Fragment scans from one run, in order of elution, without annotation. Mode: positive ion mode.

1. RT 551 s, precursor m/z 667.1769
147.063 188
149.045 228
167.054 346
168.066 143
221.085 198
225.043 226
226.032 168
227.043 153
239.100 346
240.097 158
283.036 191
285.010 409
299.060 688
300.062 462
355.070 999
356.072 281
357.067 143
359.031 464
400.986 183
429.088 527
430.089 261
614.148 158

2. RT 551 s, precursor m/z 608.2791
149.046 286
225.043 224
299.062 165
324.286 149
324.986 255
326.971 143
341.019 498
342.999 149
344.977 286
357.052 420
359.032 999
360.030 445
361.026 215
403.967 159
415.052 159
420.978 125
429.088 747
430.094 277
431.084 274
432.090 159
447.099 196
448.098 156

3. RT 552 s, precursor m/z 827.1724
149.044 101
223.066 87
225.045 144
226.042 110
227.044 60
266.996 60
285.008 65
299.060 72
300.055 68
355.071 185
359.031 60
371.099 79
372.104 107
419.997 50
489.066 58
783.205 57
823.207 86
823.250 144
824.250 246
825.141 129
825.246 190
827.175 999

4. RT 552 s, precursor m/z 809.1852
224.064 113
225.042 112
237.091 56
239.090 71
267.001 59
281.061 98
299.064 137
300.063 81
355.068 78
400.981 57
415.064 61
417.030 76
419.996 68
478.962 76
505.095 57
526.754 57
752.216 71
765.242 63
805.289 112
806.284 147
807.272 874
809.185 999

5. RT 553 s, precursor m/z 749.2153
149.042 88
239.090 75
283.047 125
299.064 129
300.063 95
301.055 205
355.068 182
356.068 94
357.074 106
359.024 104
373.093 85
402.983 63
431.079 78
505.099 100
534.985 63
579.111 63
745.251 116
746.184 67
746.276 110
747.178 88
747.239 241
749.219 999

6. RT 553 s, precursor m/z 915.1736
149.042 20
223.066 14
225.041 18
281.049 17
285.009 18
299.061 26
355.067 26
356.069 16
371.101 27
415.037 13
489.054 14
506.086 13
563.073 17
564.072 14
565.074 18
579.112 14
581.104 19
638.098 18
639.095 17
654.136 15
913.273 20
915.173 999

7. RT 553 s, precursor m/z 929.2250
223.064 97
225.043 165
266.999 104
281.051 88
285.010 141
286.010 61
299.062 230
300.063 102
355.069 191
356.072 128
357.066 80
359.029 111
360.028 62
371.102 259
372.102 183
373.097 143
429.091 91
430.088 68
445.118 102
446.122 110
447.116 72
929.226 999

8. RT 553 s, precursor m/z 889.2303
147.064 192
149.045 513
167.055 259
207.031 181
221.083 276
225.043 705
239.095 789
240.096 207
266.999 316
281.051 180
283.029 167
285.011 339
299.061 750
300.061 227
344.973 170
355.069 881
356.070 382
359.027 547
360.031 178
429.088 999
430.089 391
431.088 296

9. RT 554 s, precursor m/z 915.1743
207.035 26
224.067 32
225.045 70
229.921 38
245.936 26
247.926 27
250.907 40
267.000 32
285.012 32
299.060 57
300.057 30
344.981 25
355.072 65
356.069 34
371.094 27
400.987 34
418.991 26
420.000 33
564.078 25
677.979 26
913.259 28
915.174 999

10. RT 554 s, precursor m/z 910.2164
147.063 312
149.045 628
167.054 484
223.064 781
225.043 999
239.094 356
266.997 446
281.051 292
285.008 710
299.062 774
344.974 295
355.073 966
371.100 581
400.985 569
418.999 645
430.086 307
445.112 290
505.091 389
637.098 346
638.090 310
653.124 330
910.221 318

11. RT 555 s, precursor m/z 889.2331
147.065 140
149.044 294
167.055 178
207.033 122
221.084 318
225.043 378
239.095 607
240.096 120
266.999 136
281.051 233
285.010 197
295.103 145
299.062 574
300.063 144
341.018 155
355.070 999
356.071 327
357.069 179
359.028 370
429.089 962
430.090 380
431.088 222

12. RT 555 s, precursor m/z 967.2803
149.045 305
167.055 196
223.064 247
225.043 425
239.093 288
267.000 266
281.052 282
285.009 527
299.061 729
300.062 204
341.019 208
355.069 999
356.071 356
357.068 181
359.028 496
371.101 846
372.104 305
373.098 200
429.089 764
430.088 367
445.119 421
446.118 190

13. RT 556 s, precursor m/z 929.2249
223.063 114
225.043 156
266.998 101
281.051 95
285.009 164
299.061 198
300.062 96
301.059 66
355.069 212
356.070 136
357.067 107
359.027 83
371.100 249
372.102 185
373.099 138
429.087 81
430.089 77
431.086 64
445.119 102
446.120 89
447.116 73
929.224 999

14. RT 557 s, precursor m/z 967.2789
149.044 333
167.055 327
207.031 197
223.063 248
225.043 429
239.096 224
267.001 382
281.050 225
285.009 621
299.063 639
300.061 271
341.016 163
355.070 999
356.072 199
359.028 565
371.101 959
372.103 300
429.089 883
430.088 249
445.119 482
446.121 212
503.106 183

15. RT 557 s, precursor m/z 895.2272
147.065 268
149.044 515
167.055 377
221.084 370
225.042 610
239.095 878
240.096 383
241.092 320
285.011 292
299.061 634
300.062 378
301.059 560
355.071 926
356.070 660
357.068 831
359.029 447
360.029 284
361.026 428
429.088 787
430.089 722
431.087 999
432.085 354

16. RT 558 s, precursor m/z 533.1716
149.044 90
225.045 85
272.945 71
285.012 170
299.063 170
300.073 78
314.928 217
326.964 154
327.964 90
328.951 90
344.977 682
345.976 107
346.971 110
359.025 136
360.031 119
371.100 78
415.039 999
416.035 212
417.014 89
417.037 109
433.067 74
531.489 411

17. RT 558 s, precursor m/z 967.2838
149.045 251
223.067 260
225.041 433
239.095 294
266.997 363
281.051 300
285.011 409
299.061 936
301.057 206
341.019 418
344.973 194
355.072 857
356.068 394
359.030 442
360.028 230
361.023 179
371.099 999
372.098 279
429.092 587
430.091 176
431.101 166
445.118 630

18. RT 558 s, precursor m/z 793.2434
167.057 57
223.059 55
237.080 86
239.097 98
268.003 48
281.064 78
286.008 56
299.061 240
301.062 56
355.067 95
356.073 66
357.075 72
402.979 97
419.997 51
430.085 69
490.056 92
790.216 140
790.267 101
790.353 50
791.227 147
791.273 159
793.245 999

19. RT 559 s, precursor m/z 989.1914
207.033 36
223.060 65
225.043 45
226.047 46
285.008 58
299.062 62
301.058 38
344.976 41
355.071 43
356.073 38
357.065 46
371.103 82
372.094 58
373.098 43
415.040 56
416.032 47
654.129 43
929.221 130
930.229 87
931.224 94
987.277 103
989.187 999

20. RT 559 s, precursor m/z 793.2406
149.045 61
150.047 62
223.066 59
225.045 122
239.093 69
266.999 65
281.044 82
283.041 60
299.060 209
300.059 68
355.067 116
356.061 74
429.081 66
430.092 57
491.051 63
580.111 55
789.211 204
790.209 340
790.310 78
791.216 198
791.263 158
793.243 999

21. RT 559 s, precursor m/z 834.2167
149.044 229
207.033 253
223.062 267
225.043 676
226.042 207
267.000 281
281.050 349
283.030 240
285.007 492
299.060 958
300.062 224
355.069 887
356.070 333
357.073 166
359.028 344
371.100 999
372.099 291
429.085 247
445.122 247
653.121 230
831.333 180
832.335 207

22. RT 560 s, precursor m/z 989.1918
167.057 65
223.063 73
225.041 96
239.098 64
285.011 64
300.066 53
355.066 122
356.068 73
359.024 81
360.031 60
371.107 60
372.104 91
401.978 64
429.095 76
460.950 48
929.222 71
930.226 58
931.219 144
932.224 107
986.330 47
987.279 177
989.192 999

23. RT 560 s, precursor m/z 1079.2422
207.031 19
223.064 80
225.044 58
266.999 21
281.052 35
285.010 34
297.082 25
299.063 91
300.061 24
301.058 22
355.070 122
356.072 58
357.070 29
359.028 46
360.031 26
371.099 80
372.100 52
373.098 35
430.086 31
445.121 24
446.120 34
1079.242 999

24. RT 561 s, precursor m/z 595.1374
191.002 90
207.033 233
223.063 342
224.065 88
225.044 599
227.044 84
239.097 72
248.984 80
265.018 101
267.002 117
268.986 104
281.049 229
283.032 141
285.007 125
297.082 235
299.062 999
300.062 210
301.061 101
355.069 690
356.066 92
357.067 125
371.099 92

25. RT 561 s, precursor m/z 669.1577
149.045 236
207.033 184
209.011 99
223.064 404
225.040 683
226.045 191
227.034 106
266.996 184
281.050 191
285.010 436
286.008 111
297.083 290
299.062 629
300.060 236
355.069 999
356.070 460
357.066 229
359.026 316
371.100 393
372.096 132
429.090 441
430.085 178

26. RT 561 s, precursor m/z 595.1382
207.032 118
209.013 49
223.064 479
225.043 450
226.043 106
239.093 57
267.000 191
269.001 66
281.050 288
282.052 104
283.032 71
285.015 182
297.084 278
298.079 56
299.061 999
300.063 260
301.059 73
344.978 50
355.068 585
356.072 189
357.072 129
371.095 51

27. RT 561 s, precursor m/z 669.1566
91.058 170
167.053 130
223.064 293
225.043 755
226.044 112
239.098 146
267.003 160
281.048 393
285.013 267
297.086 153
298.080 116
299.061 603
300.061 336
355.071 999
356.068 231
357.069 186
359.026 172
371.104 688
372.102 175
373.093 120
429.091 377
430.083 141

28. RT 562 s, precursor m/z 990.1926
167.058 35
223.066 65
239.090 55
281.061 41
283.052 37
286.014 43
299.056 46
301.059 50
326.961 37
344.976 35
357.067 33
360.032 58
371.097 62
418.999 44
429.083 36
489.062 53
491.053 36
930.247 41
986.304 35
987.288 90
988.293 81
990.193 999

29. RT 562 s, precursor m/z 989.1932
147.067 64
167.057 92
225.045 60
239.094 53
281.050 64
285.010 55
299.060 69
300.060 48
355.068 98
356.074 53
359.027 48
371.108 39
372.101 44
429.089 36
505.098 38
507.083 44
929.227 39
930.237 64
985.354 43
986.324 36
987.299 118
989.193 999

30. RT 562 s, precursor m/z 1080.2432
111.057 31
207.030 29
221.085 32
281.067 44
282.060 42
285.026 47
297.084 45
299.059 90
341.008 43
355.069 47
357.064 73
371.059 31
372.098 52
373.107 32
540.285 31
868.181 31
963.091 33
1021.258 36
1076.273 42
1077.303 72
1078.286 62
1080.242 999

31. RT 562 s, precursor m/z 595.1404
149.044 119
150.054 140
167.054 168
207.033 224
209.012 165
223.064 242
225.042 687
239.096 191
266.995 137
281.051 310
283.027 189
285.011 219
287.011 119
298.089 121
299.061 999
300.070 277
301.058 212
355.072 934
356.070 375
357.064 256
415.048 130
418.999 149

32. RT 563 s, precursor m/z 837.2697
149.045 31
237.081 44
239.096 79
240.089 46
281.054 36
299.061 66
300.059 34
355.059 36
362.022 39
371.101 35
415.028 35
419.005 36
491.058 44
563.088 58
564.079 63
565.083 58
654.120 51
655.121 55
833.279 117
834.273 115
835.297 224
837.272 999

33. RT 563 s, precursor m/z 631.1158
104.006 27
109.094 51
118.989 30
153.126 30
184.888 32
204.081 27
224.058 29
225.043 39
299.049 62
324.980 33
326.989 27
346.013 37
346.288 27
356.155 27
359.028 38
404.866 36
604.828 46
621.049 29
629.218 40
629.244 51
629.558 57
631.113 999

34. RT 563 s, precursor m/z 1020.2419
101.070 44
237.073 49
237.119 29
238.079 40
239.083 36
281.049 35
282.047 31
299.059 48
301.054 58
341.029 32
355.069 61
356.069 39
357.065 68
359.022 35
361.037 61
371.105 31
372.097 49
430.089 44
445.127 53
1017.282 63
1018.288 91
1020.240 999

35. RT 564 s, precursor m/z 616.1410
149.046 97
167.055 104
225.046 62
239.097 106
241.093 102
268.990 73
285.012 90
287.007 94
288.012 70
299.061 82
300.062 103
301.061 159
302.060 67
346.976 71
355.071 113
356.071 244
357.067 315
358.069 322
359.066 141
613.179 114
614.179 66
616.141 999

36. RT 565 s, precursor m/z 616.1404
149.044 62
167.053 49
239.094 94
240.097 63
241.093 70
268.995 43
285.013 54
287.008 86
299.062 63
300.062 66
301.058 89
302.058 42
355.070 76
356.070 140
357.069 296
358.068 241
359.065 75
420.992 42
421.993 45
613.179 74
614.187 39
616.140 999

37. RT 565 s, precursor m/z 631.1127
109.103 13
149.043 5
167.047 10
221.007 5
277.113 6
299.116 9
327.974 10
416.045 6
621.893 5
629.257 7
631.115 999

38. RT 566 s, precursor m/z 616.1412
149.044 83
167.055 66
239.095 88
240.096 63
241.091 88
268.995 52
283.048 55
285.012 46
286.011 42
287.008 92
299.061 70
300.063 68
301.060 100
302.060 57
355.069 82
356.070 158
357.067 258
358.069 247
359.066 97
613.182 84
614.183 60
616.141 999

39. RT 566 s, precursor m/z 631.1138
109.101 7
147.067 8
150.062 5
151.038 7
167.056 17
173.986 6
222.992 8
225.043 11
252.987 6
266.998 12
297.126 6
299.043 8
300.063 6
344.967 8
349.173 6
438.186 7
471.842 6
531.003 6
617.506 8
628.396 6
629.601 7
631.113 999

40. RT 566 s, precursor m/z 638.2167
109.101 69
131.049 77
147.065 92
149.043 235
167.055 82
211.013 71
239.101 100
268.013 95
282.057 90
299.060 124
303.071 71
326.944 71
359.022 87
360.031 103
415.032 90
418.996 320
420.009 204
548.051 71
590.974 71
635.108 999
635.456 79
636.120 351

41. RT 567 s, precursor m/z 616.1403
149.045 143
167.054 80
239.093 134
240.096 98
241.093 136
268.995 70
287.007 144
299.061 77
300.062 101
301.059 185
302.058 112
355.070 153
356.070 265
357.068 383
358.068 320
359.065 143
402.983 76
403.978 63
418.034 66
613.184 121
614.181 70
616.140 999

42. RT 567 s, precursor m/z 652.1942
147.064 103
149.045 178
167.055 145
221.084 100
225.043 92
239.094 292
266.999 195
268.977 117
281.053 107
283.030 74
285.008 281
286.010 106
299.061 332
300.063 70
326.965 68
344.975 88
355.070 999
356.069 356
357.068 189
400.985 82
415.034 67
418.997 108

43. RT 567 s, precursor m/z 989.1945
91.057 19
101.071 30
207.027 22
223.061 22
225.041 23
281.046 29
324.793 20
355.073 50
400.985 24
429.090 24
491.049 28
580.119 21
637.097 20
930.206 25
985.286 27
985.322 42
986.299 49
986.819 27
987.211 22
987.287 99
987.359 34
989.193 999

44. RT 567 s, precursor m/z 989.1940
149.046 12
221.084 11
225.042 17
285.007 15
299.058 22
355.076 12
359.031 27
371.094 26
386.950 17
419.010 14
489.045 12
504.111 11
711.112 14
728.150 12
730.158 13
929.228 13
931.224 12
985.301 37
986.230 22
986.305 56
987.286 80
989.192 999

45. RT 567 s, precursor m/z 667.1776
91.057 155
147.066 220
149.045 267
167.055 358
221.084 147
223.066 231
225.043 721
239.093 420
267.000 332
281.049 214
285.010 337
299.060 627
341.015 215
355.068 790
356.070 145
359.026 575
360.027 241
361.029 180
415.041 145
429.090 999
430.089 362
431.083 201

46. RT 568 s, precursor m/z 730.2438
163.059 14
181.069 11
207.070 28
223.064 70
224.060 17
225.048 15
237.079 999
238.081 225
239.079 106
240.080 18
241.036 10
255.093 14
281.049 10
299.059 16
300.062 12
311.098 47
312.097 18
459.131 11
727.283 16
730.249 31

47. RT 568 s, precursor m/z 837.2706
207.034 111
223.065 176
225.044 354
267.002 121
268.976 104
281.055 125
283.036 95
285.011 210
286.011 81
297.082 99
299.059 333
300.065 124
355.071 219
356.073 102
371.102 228
429.091 90
445.124 78
491.046 82
834.226 111
835.233 118
835.292 161
837.264 999

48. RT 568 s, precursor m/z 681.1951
147.063 36
149.043 70
163.061 52
167.055 94
181.071 167
207.072 32
223.064 89
225.043 34
225.075 23
237.079 999
238.079 168
239.080 87
266.996 25
281.053 24
283.029 27
285.010 26
299.060 112
311.101 47
355.065 26
385.110 28
386.120 30
430.101 24

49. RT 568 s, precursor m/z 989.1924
101.070 17
149.044 23
223.062 10
239.096 14
299.063 32
355.071 21
357.071 16
371.100 17
372.105 13
373.096 14
429.088 22
430.099 12
503.104 9
565.066 10
639.097 10
655.123 12
712.117 22
985.307 28
986.260 14
986.310 22
987.285 63
989.193 999

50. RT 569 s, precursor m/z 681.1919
133.051 33
149.047 68
163.061 87
167.050 44
181.069 89
207.063 64
223.065 64
225.043 56
227.047 38
237.080 999
238.077 110
239.073 121
268.989 35
281.045 37
299.063 121
311.102 48
328.965 38
355.066 38
357.072 39
359.030 44
385.126 50
429.084 33

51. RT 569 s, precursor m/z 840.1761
207.031 112
223.063 203
225.042 274
226.043 119
281.050 100
285.013 128
286.012 94
287.007 136
299.062 312
300.065 141
301.061 120
355.072 178
356.069 103
357.067 166
371.103 225
372.102 186
373.101 230
837.220 148
837.265 289
838.220 132
838.267 142
840.176 999

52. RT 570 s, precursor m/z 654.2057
149.043 135
167.051 217
207.031 165
221.084 183
223.064 247
225.039 251
239.092 233
281.055 181
285.012 388
297.081 167
299.060 301
344.980 139
346.968 139
355.071 999
356.077 271
357.065 125
371.098 131
373.085 157
402.968 153
415.039 179
416.058 137
489.053 131

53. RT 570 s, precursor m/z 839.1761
207.031 57
223.063 104
224.064 71
225.043 123
285.010 57
297.083 57
299.062 158
300.062 95
301.061 56
355.070 159
356.068 113
357.069 63
371.099 252
372.103 155
373.100 146
429.087 58
445.122 72
446.117 53
447.119 60
836.225 53
837.267 108
839.175 999

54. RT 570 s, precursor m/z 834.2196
149.045 125
207.033 204
223.063 517
224.064 105
225.043 620
226.043 145
266.999 336
281.051 320
283.032 130
285.009 368
297.081 226
299.062 677
300.063 192
355.070 639
356.071 188
357.067 121
359.029 182
371.101 999
372.101 349
373.098 169
429.087 189
445.121 276

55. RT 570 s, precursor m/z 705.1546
147.064 48
149.044 63
181.069 44
224.064 84
225.042 63
237.080 368
238.080 249
239.087 208
268.976 41
299.061 50
301.052 58
357.072 59
360.025 46
371.105 61
429.089 90
430.087 160
431.088 134
432.055 44
433.085 43
530.917 41
703.193 145
705.152 999

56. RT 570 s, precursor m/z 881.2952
101.068 77
167.056 78
239.095 100
265.023 124
266.998 99
285.013 129
298.083 82
299.065 300
300.058 119
355.068 111
356.069 141
359.029 95
360.029 82
361.028 95
371.101 119
372.104 99
447.117 73
477.008 85
841.251 92
878.218 74
879.265 155
881.288 999

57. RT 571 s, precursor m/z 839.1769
223.064 94
224.063 37
225.044 98
226.043 33
266.999 41
281.052 35
285.010 47
297.083 48
299.063 103
300.063 51
301.058 40
355.070 120
356.071 70
357.068 52
371.101 188
372.102 119
373.100 118
374.098 32
445.121 41
446.122 35
447.118 32
839.177 999

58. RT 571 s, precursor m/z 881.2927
91.061 57
207.037 58
209.013 55
223.067 90
224.061 72
225.043 196
267.003 55
285.006 122
299.059 120
300.063 83
355.067 184
356.070 111
371.102 420
372.101 194
373.093 56
375.103 54
445.120 83
448.119 66
878.296 84
879.304 172
879.359 71
881.294 999

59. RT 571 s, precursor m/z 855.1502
87.052 72
147.065 50
149.046 74
167.057 54
225.045 71
239.092 74
266.997 64
285.007 77
297.077 48
299.056 134
344.975 74
345.980 43
355.067 52
356.069 52
359.024 50
534.968 43
851.246 78
851.297 238
851.533 47
852.285 240
853.250 301
855.149 999

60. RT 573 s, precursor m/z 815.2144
147.066 85
149.044 175
167.055 146
221.084 140
225.043 171
239.095 376
240.095 61
266.998 68
281.051 139
283.033 62
285.009 143
299.061 535
300.062 148
301.061 72
355.070 999
356.071 307
357.069 126
359.029 149
373.080 56
415.036 124
429.089 160
503.109 90

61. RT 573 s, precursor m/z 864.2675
149.044 147
207.032 119
223.064 236
225.043 365
237.079 999
238.081 206
239.088 109
267.000 200
281.050 178
285.009 330
299.061 507
300.063 175
355.070 603
356.070 185
357.069 114
359.029 203
371.102 659
372.102 206
373.095 129
429.090 210
445.121 291
446.123 111

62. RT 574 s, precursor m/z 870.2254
223.065 159
225.044 182
237.080 504
238.081 164
239.079 197
266.999 108
281.052 97
285.013 152
299.063 265
300.064 111
301.059 142
355.070 257
356.074 137
357.070 205
359.033 88
371.102 246
372.101 160
373.100 214
431.090 99
445.121 84
447.120 136
870.225 999

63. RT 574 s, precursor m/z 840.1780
223.065 154
224.065 90
225.044 237
226.046 89
227.041 78
268.996 65
281.052 124
285.010 141
287.006 69
299.063 305
300.065 140
301.062 138
355.072 118
356.070 70
357.065 125
359.029 87
371.104 161
372.102 172
373.099 153
374.098 73
447.121 101
840.178 999

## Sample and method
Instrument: maXis
Method: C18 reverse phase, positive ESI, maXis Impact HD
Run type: blank
Study: HMP cultures full set
